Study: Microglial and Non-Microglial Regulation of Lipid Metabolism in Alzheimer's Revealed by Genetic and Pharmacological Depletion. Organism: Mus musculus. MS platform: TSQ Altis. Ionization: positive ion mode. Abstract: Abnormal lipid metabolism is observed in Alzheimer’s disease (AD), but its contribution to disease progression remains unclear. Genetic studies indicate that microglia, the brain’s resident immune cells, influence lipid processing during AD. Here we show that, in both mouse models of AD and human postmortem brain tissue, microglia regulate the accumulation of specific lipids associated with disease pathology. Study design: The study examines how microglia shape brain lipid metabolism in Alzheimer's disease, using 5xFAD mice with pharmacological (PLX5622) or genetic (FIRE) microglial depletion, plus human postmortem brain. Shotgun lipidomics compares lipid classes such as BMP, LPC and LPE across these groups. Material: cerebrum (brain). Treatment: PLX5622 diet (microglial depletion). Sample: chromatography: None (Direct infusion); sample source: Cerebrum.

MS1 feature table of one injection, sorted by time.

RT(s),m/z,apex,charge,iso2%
50,937.0,2.1e5,-,-
50,910.0,1.9e5,-,-
50,678.2,1.8e5,-,-
50,651.8,1.3e5,-,-
51,601.4,3.4e5,-,-
51,915.7,2.8e5,-,-
51,925.3,2.2e5,-,-
51,988.0,2.1e5,-,-
51,983.9,2.0e5,-,-
51,982.2,2.0e5,-,-
51,879.0,1.8e5,-,-
51,937.4,2.4e5,-,-
51,997.8,2.3e5,-,-
51,920.8,2.3e5,-,-
51,975.4,2.1e5,-,-
51,647.9,2.0e5,-,-
51,940.0,1.9e5,-,-
51,872.2,1.6e5,-,-
52,876.7,3.7e5,1,-
52,880.5,2.6e5,-,-
52,988.9,2.5e5,-,-
52,932.7,2.4e5,-,-
52,954.0,2.4e5,-,-
52,998.2,2.2e5,-,-
52,637.6,2.0e5,-,-
53,778.9,5.8e5,-,-
53,958.4,2.5e5,-,-
53,678.7,2.2e5,-,-
53,973.1,2.0e5,-,-
53,873.4,2.0e5,-,-
53,953.0,1.8e5,-,-
53,612.1,1.3e5,-,-
53,627.9,1.2e5,-,-
54,822.1,5.1e5,-,-
54,688.5,3.2e5,-,-
54,648.6,2.9e5,-,-
54,691.1,2.9e5,-,-
54,721.1,2.3e5,-,-
54,934.5,2.2e5,-,-
54,618.7,2.2e5,-,-
54,931.1,2.2e5,-,-
55,632.5,3.5e5,-,-
55,864.1,2.3e5,-,-
55,639.2,1.9e5,-,-
55,983.0,1.9e5,-,-
55,644.6,1.9e5,-,-
55,630.8,1.5e5,-,-
55,687.5,3.8e5,-,-
55,869.6,3.3e5,-,-
55,879.6,2.8e5,-,-
55,637.3,2.3e5,-,-
55,663.3,2.0e5,-,-
55,657.8,1.9e5,-,-
55,666.2,1.4e5,-,-
56,727.6,3.9e5,-,-
56,750.8,3.6e5,-,-
56,959.7,2.6e5,1,-
56,937.7,2.4e5,-,-
56,894.5,2.4e5,-,-
56,995.1,2.3e5,-,-
56,890.4,2.2e5,-,-
56,911.0,2.0e5,-,-
57,621.4,3.2e5,-,-
57,895.4,2.4e5,-,-
57,941.9,2.3e5,-,-
57,672.3,2.0e5,-,-
57,905.1,2.0e5,-,-
57,645.0,2.0e5,-,-
57,616.9,1.8e5,-,-
57,656.5,1.8e5,-,-
57,664.5,1.7e5,-,-
58,968.4,2.0e5,-,-
58,667.1,1.8e5,-,-
58,644.0,1.3e5,-,-
58,665.1,1.2e5,-,-
59,932.2,2.0e5,-,-
59,966.0,1.1e5,-,-
59,723.6,2.7e6,-,-
59,615.4,2.5e5,-,-
59,892.7,2.2e5,-,-
59,958.1,2.0e5,-,-
59,908.1,2.0e5,-,-
59,686.0,1.8e5,-,-
59,642.7,1.6e5,-,-
59,635.7,1.5e5,-,-
60,892.6,2.6e5,1,-
60,922.7,2.6e5,-,-
60,953.7,2.3e5,-,-
60,964.6,2.1e5,-,-
60,927.7,1.9e5,-,-
60,616.3,1.8e5,-,-
60,662.9,1.7e5,-,-
60,960.1,1.4e5,-,-
60,609.8,1.4e5,-,-
61,822.2,4.8e5,-,-
61,859.7,2.9e5,-,-
61,903.8,2.1e5,-,-
61,994.4,1.9e5,-,-
61,971.3,1.8e5,-,-
61,649.7,1.7e5,-,-
61,993.3,1.7e5,-,-
61,611.2,1.6e5,-,-
62,862.6,4.2e5,-,-
62,913.9,4.1e5,-,-
62,866.6,2.9e5,-,-
62,977.2,2.4e5,-,-
62,636.8,1.9e5,-,-
62,917.2,1.8e5,-,-
62,620.2,1.6e5,-,-
63,940.5,2.6e5,-,-
63,935.0,2.3e5,-,-
63,891.9,2.0e5,-,-
63,864.1,2.0e5,-,-
63,984.5,1.9e5,-,-
63,642.3,1.7e5,-,-
63,896.9,1.6e5,-,-
63,857.8,3.1e5,-,-
63,627.4,2.3e5,-,-
63,924.6,2.2e5,-,-
63,926.2,2.1e5,-,-
63,919.2,1.9e5,-,-
63,661.8,1.9e5,-,-
63,903.3,1.7e5,-,-
64,827.9,2.8e5,-,-
64,950.0,2.5e5,-,-
64,719.1,2.5e5,-,-
64,990.8,2.1e5,-,-
64,715.6,2.0e5,-,-
64,977.8,1.8e5,-,-
64,992.8,1.7e5,-,-
65,745.6,3.7e5,-,-
65,716.7,3.2e5,-,-
65,978.7,3.2e5,-,-
65,896.2,2.8e5,-,-
65,882.6,2.8e5,1,-
65,958.7,2.3e5,-,-
65,963.4,2.2e5,-,-
65,981.8,2.1e5,-,-
65,980.6,2.1e5,-,-
65,914.4,2.0e5,-,-
65,928.2,1.9e5,-,-
65,962.3,1.9e5,-,-
65,935.9,1.8e5,-,-
65,665.4,1.8e5,-,-
65,944.1,1.7e5,-,-
65,634.6,1.7e5,-,-
65,999.5,1.6e5,-,-
65,879.2,1.5e5,-,-
65,685.0,1.4e5,-,-
66,902.7,2.7e5,-,-
66,858.4,2.5e5,-,-
66,910.4,2.4e5,-,-
66,865.1,2.3e5,-,-
66,873.7,2.2e5,-,-
66,939.0,2.1e5,-,-
66,985.4,2.0e5,-,-
66,677.5,2.0e5,-,-
66,869.1,1.8e5,-,-
66,945.1,1.8e5,-,-
66,638.6,1.8e5,-,-
66,955.4,1.8e5,-,-
66,935.6,1.7e5,-,-
66,659.1,1.7e5,-,-
66,612.6,1.6e5,-,-
67,718.6,3.3e5,-,-
67,891.3,3.1e5,-,-
67,651.9,2.6e5,-,-
67,893.4,2.4e5,-,-
67,912.1,2.3e5,-,-
67,650.0,2.3e5,-,-
67,929.4,2.2e5,1,-
67,922.1,2.2e5,-,-
67,602.0,2.1e5,-,-
67,931.8,2.1e5,-,-
67,960.4,2.0e5,1,-
67,908.4,2.0e5,-,-
67,904.7,2.0e5,-,-
67,976.3,1.9e5,-,-
67,889.1,1.9e5,-,-
67,616.7,1.8e5,-,-
67,607.0,1.7e5,-,-
67,990.0,1.7e5,-,-
67,622.6,1.4e5,-,-
67,750.4,8.6e5,-,-
67,895.8,2.6e5,-,-
67,906.3,2.1e5,-,-
67,625.6,1.9e5,-,-
67,643.5,1.8e5,-,-
67,886.2,1.0e5,-,-
68,691.3,3.5e5,-,-
68,858.7,2.9e5,-,-
68,729.1,2.8e5,-,-
68,713.5,2.5e5,-,-
68,970.2,2.3e5,-,-
68,966.6,2.2e5,-,-
68,950.7,2.1e5,-,-
68,641.5,2.1e5,-,-
68,948.9,2.0e5,-,-
68,954.7,2.0e5,1,-
68,959.5,1.9e5,-,-
68,965.0,1.6e5,-,-
69,710.6,1.3e6,-,-
69,745.4,3.3e5,-,-
69,878.5,2.7e5,-,-
69,688.8,2.4e5,-,-
69,657.4,2.4e5,-,-
69,973.6,2.3e5,-,-
69,632.0,2.2e5,-,-
69,998.7,2.2e5,-,-
69,609.3,2.1e5,-,-
69,617.0,2.1e5,-,-
69,658.4,2.0e5,-,-
69,637.7,2.0e5,-,-
69,997.1,1.9e5,-,-
69,978.0,1.8e5,-,-
69,641.1,1.6e5,-,-
69,655.8,1.6e5,-,-
69,620.6,1.5e5,-,-
69,905.2,1.5e5,-,-
69,703.1,1.4e5,-,-
70,647.1,1.7e5,-,-
70,650.7,1.6e5,-,-
70,644.1,1.2e5,-,-
74,749.4,1.0e6,-,-
74,914.1,4.1e5,-,-
74,903.5,2.6e5,-,-
74,887.2,2.4e5,-,-
74,885.1,2.4e5,-,-
74,874.8,2.3e5,-,-
74,928.7,2.3e5,-,-
74,994.6,2.2e5,1,-
74,951.0,2.1e5,-,-
74,974.1,2.1e5,-,-
74,982.6,2.0e5,-,-
75,897.8,6.1e5,-,-
75,745.6,4.0e5,-,-
75,717.3,3.3e5,-,-
75,883.5,2.8e5,-,-
75,688.1,2.7e5,-,-
75,661.5,2.7e5,-,-
75,960.1,2.6e5,-,-
75,691.7,2.2e5,-,-
75,919.7,2.2e5,-,-
75,662.5,2.2e5,-,-
75,827.9,2.1e5,-,-
75,893.8,2.1e5,-,-
75,715.1,2.1e5,1,-
75,927.8,2.1e5,-,-
75,659.4,2.0e5,-,-
75,656.4,1.9e5,-,-
75,660.5,1.9e5,-,-
75,990.5,1.8e5,-,-
75,648.3,1.8e5,-,-
75,976.8,1.8e5,-,-
75,844.6,5.6e5,-,-
75,822.1,4.3e5,-,-
75,687.2,3.1e5,-,-
75,866.5,3.0e5,1,-
75,895.4,2.8e5,-,-
75,980.5,2.7e5,1,-
75,977.8,2.6e5,-,-
75,988.7,2.6e5,-,-
75,923.9,2.5e5,-,-
75,952.7,2.5e5,-,-
75,929.7,2.4e5,-,-
75,652.5,2.1e5,-,-
75,618.4,2.0e5,-,-
75,937.9,2.0e5,-,-
75,995.2,1.7e5,-,-
76,684.5,3.2e5,-,-
76,962.4,2.7e5,-,-
76,933.5,2.4e5,-,-
76,603.2,2.3e5,-,-
76,714.4,2.2e5,-,-
76,965.8,2.2e5,-,-
76,935.1,2.1e5,-,-
76,613.6,1.9e5,-,-
76,666.2,1.7e5,-,-
76,614.5,1.6e5,-,-
77,892.2,3.2e5,-,-
77,633.5,2.9e5,1,-
77,605.5,2.7e5,-,-
77,718.2,2.7e5,-,-
77,988.1,2.7e5,-,-
77,869.4,2.6e5,-,-
77,931.9,2.4e5,-,-
77,617.6,2.3e5,-,-
77,952.4,2.1e5,-,-
77,964.0,1.9e5,-,-
77,971.2,1.9e5,-,-
77,963.0,1.7e5,-,-
77,890.1,1.5e5,-,-
78,898.4,3.3e5,-,-
78,877.1,3.2e5,-,-
78,953.4,2.3e5,-,-
78,904.1,2.1e5,-,-
78,980.1,2.0e5,-,-
78,944.6,1.9e5,-,-
78,859.8,1.9e5,-,-
78,614.9,1.8e5,-,-
78,950.0,1.7e5,-,-
78,664.9,1.6e5,-,-
78,640.0,1.4e5,-,-
79,860.7,5.8e5,-,-
79,912.7,3.6e5,-,-
79,687.6,3.0e5,-,-
79,874.4,2.3e5,-,-
79,980.9,2.3e5,1,-
79,973.8,2.0e5,-,-
79,997.5,1.8e5,-,-
79,633.7,1.7e5,-,-
79,956.4,1.5e5,-,-
79,642.7,9.8e4,-,-
79,970.6,3.0e5,-,-
79,971.7,3.0e5,-,-
79,934.5,2.7e5,-,-
79,908.6,2.5e5,-,-
79,986.7,2.3e5,-,-
79,917.2,2.2e5,-,-
79,873.1,2.0e5,-,-
79,950.5,2.0e5,-,-
79,906.4,2.0e5,-,-
79,922.2,1.9e5,-,-
79,993.7,1.9e5,-,-
79,998.9,1.7e5,-,-
79,686.0,1.5e5,-,-
80,896.3,3.3e5,-,-
80,825.0,3.2e5,-,-
80,893.4,2.7e5,-,-
80,942.4,2.5e5,-,-
80,977.5,2.2e5,-,-
80,926.4,2.2e5,-,-
80,607.3,1.6e5,-,-
81,707.1,3.3e5,-,-
81,826.1,3.2e5,-,-
81,902.5,2.5e5,1,-
81,881.6,2.4e5,-,-
81,948.5,2.3e5,-,-
82,720.6,2.9e5,-,-
82,879.5,2.8e5,-,-
82,955.9,2.7e5,-,-
82,860.2,2.6e5,-,-
82,912.1,2.3e5,-,-
82,634.9,1.9e5,-,-
82,925.1,1.5e5,-,-
83,748.7,9.7e5,-,-
83,925.5,2.4e5,-,-
83,610.0,1.7e5,-,-
83,731.5,5.5e5,-,-
83,712.0,3.3e5,-,-
83,977.1,2.5e5,-,-
83,877.9,2.5e5,-,-
83,874.8,2.4e5,-,-
83,905.7,2.3e5,-,-
84,710.5,1.1e6,-,-
84,862.6,3.1e5,-,-
84,997.8,2.8e5,-,-
84,990.8,2.6e5,-,-
84,890.5,2.6e5,-,-
84,651.7,2.6e5,-,-
84,978.6,2.4e5,-,-
84,908.4,2.3e5,-,-
84,963.5,2.2e5,-,-
84,942.0,2.1e5,-,-
84,960.8,2.1e5,-,-
84,655.5,2.0e5,-,-
84,985.2,1.9e5,-,-
84,984.7,1.9e5,-,-
84,999.6,1.9e5,-,-
84,642.4,1.8e5,-,-
84,626.4,1.8e5,-,-
84,937.2,1.6e5,-,-
84,636.0,1.0e5,-,-
85,887.8,2.7e5,-,-
85,945.5,2.5e5,-,-
85,969.5,2.5e5,-,-
85,881.0,2.4e5,-,-
85,933.1,2.2e5,1,-
85,951.9,2.2e5,-,-
85,884.0,2.1e5,-,-
85,615.4,2.0e5,-,-
85,958.9,2.0e5,-,-
85,635.6,1.6e5,-,-
85,921.1,1.6e5,-,-
86,852.6,3.8e5,-,-
86,825.5,3.7e5,-,-
86,878.6,3.0e5,-,-
86,720.2,2.4e5,-,-
86,924.8,2.3e5,-,-
86,922.6,2.3e5,-,-
86,926.7,2.3e5,-,-
86,966.9,2.1e5,-,-
86,990.5,2.1e5,1,-
86,907.2,2.1e5,-,-
86,918.9,2.0e5,-,-
86,951.0,1.9e5,-,-
86,665.5,1.9e5,-,-
86,612.2,1.5e5,-,-
87,911.7,4.1e5,-,-
87,601.3,3.4e5,-,-
